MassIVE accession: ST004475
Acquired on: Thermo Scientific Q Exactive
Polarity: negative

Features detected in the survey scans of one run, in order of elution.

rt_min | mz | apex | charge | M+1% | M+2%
13.87 | 94.951 | 2.7e4 | - | - | -
14.00 | 121.072 | 2.8e4 | - | - | -
14.01 | 115.004 | 2.8e4 | - | - | -
14.05 | 155.063 | 4.3e4 | - | - | -
14.07 | 156.998 | 1.3e5 | - | - | -
14.09 | 140.964 | 1.5e5 | - | - | -
14.09 | 154.940 | 4.3e4 | - | - | -
14.09 | 96.939 | 3.9e4 | - | - | -
14.09 | 94.951 | 2.8e4 | - | - | -
14.12 | 171.139 | 1.1e5 | - | - | -
14.13 | 83.001 | 3.4e4 | - | - | -
14.13 | 165.041 | 3.0e4 | - | - | -
14.14 | 129.092 | 6.5e4 | - | - | -
14.15 | 155.064 | 4.2e4 | - | - | -
14.25 | 141.071 | 1.5e5 | - | - | -
14.27 | 115.077 | 1.4e5 | - | - | -
14.29 | 116.035 | 2.9e5 | - | - | -
14.29 | 117.056 | 2.8e5 | - | - | -
14.29 | 120.035 | 2.2e5 | - | - | -
14.29 | 130.051 | 1.8e5 | - | - | -
14.29 | 105.017 | 1.7e5 | - | - | -
14.29 | 140.963 | 1.5e5 | - | - | -
14.29 | 112.041 | 1.3e5 | - | - | -
14.29 | 92.034 | 1.2e5 | - | - | -
14.29 | 144.067 | 1.2e5 | - | - | -
14.29 | 124.052 | 1.2e5 | - | - | -
14.29 | 130.061 | 1.1e5 | - | - | -
14.29 | 158.082 | 1.0e5 | - | - | -
14.29 | 145.087 | 9.6e4 | - | - | -
14.29 | 118.051 | 8.6e4 | - | - | -
14.29 | 72.993 | 7.6e4 | - | - | -
14.29 | 127.015 | 6.3e4 | - | - | -
14.29 | 110.025 | 6.0e4 | - | - | -
14.29 | 94.972 | 5.9e4 | - | - | -
14.29 | 172.098 | 5.9e4 | - | - | -
14.29 | 271.228 | 5.7e4 | - | - | -
14.29 | 83.001 | 5.6e4 | - | - | -
14.29 | 83.049 | 5.4e4 | - | - | -
14.29 | 173.118 | 4.9e4 | - | - | -
14.29 | 116.973 | 4.4e4 | - | - | -
